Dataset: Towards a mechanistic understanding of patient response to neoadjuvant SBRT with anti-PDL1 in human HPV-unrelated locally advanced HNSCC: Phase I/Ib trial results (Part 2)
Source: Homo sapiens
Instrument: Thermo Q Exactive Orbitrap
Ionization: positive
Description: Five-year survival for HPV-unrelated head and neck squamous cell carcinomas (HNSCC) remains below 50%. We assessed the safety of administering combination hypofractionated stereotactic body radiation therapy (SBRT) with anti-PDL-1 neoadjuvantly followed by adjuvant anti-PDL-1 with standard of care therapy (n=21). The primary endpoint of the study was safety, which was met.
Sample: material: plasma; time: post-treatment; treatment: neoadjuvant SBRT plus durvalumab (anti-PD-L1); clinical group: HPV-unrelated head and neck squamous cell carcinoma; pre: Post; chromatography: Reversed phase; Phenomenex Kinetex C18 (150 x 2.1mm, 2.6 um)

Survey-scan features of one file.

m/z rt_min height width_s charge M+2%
243.134 1.78 3.5e5 2 - -
287.100 1.78 2.9e5 1 - -
878.460 1.78 2.1e5 2 - -
548.290 1.78 1.6e5 1 - -
328.232 1.78 2.4e5 1 - -
202.053 1.78 2.4e5 1 - -
83.049 1.79 5.1e5 2 - -
463.125 1.79 4.9e5 1 - -
169.086 1.79 4.7e5 2 - -
153.091 1.79 3.8e5 2 - -
300.029 1.79 3.7e5 2 - -
158.118 1.79 3.6e5 2 - -
826.785 1.79 3.5e5 2 - -
243.063 1.79 2.7e5 2 - -
211.115 1.79 2.6e5 2 - -
141.091 1.79 2.6e5 2 - -
906.672 1.79 2.4e5 2 - -
372.259 1.79 2.3e5 1 - -
171.138 1.79 2.2e5 2 - -
299.045 1.79 2.1e5 2 - -
85.078 1.79 1.8e5 6 - -
759.913 1.79 1.7e5 3 - -
851.806 1.79 1.4e5 3 - -
300.053 1.79 5.0e5 2 - -
118.065 1.79 4.3e5 2 - -
803.218 1.79 4.0e5 2 - -
105.033 1.79 3.7e5 2 - -
125.096 1.79 3.3e5 2 - -
966.555 1.79 2.3e5 2 - -
185.165 1.79 2.1e5 2 - -
801.247 1.79 1.2e5 2 - -
966.498 1.80 3.3e5 2 - -
237.169 1.80 2.2e5 1 - -
225.088 1.80 3.3e5 1 - -
281.195 1.80 3.2e5 1 - -
94.045 1.80 2.1e5 8 - -
167.070 1.80 1.7e5 1 - -
213.141 1.80 1.2e5 1 - -
381.235 1.81 3.7e5 1 - -
386.274 1.81 3.1e5 1 - -
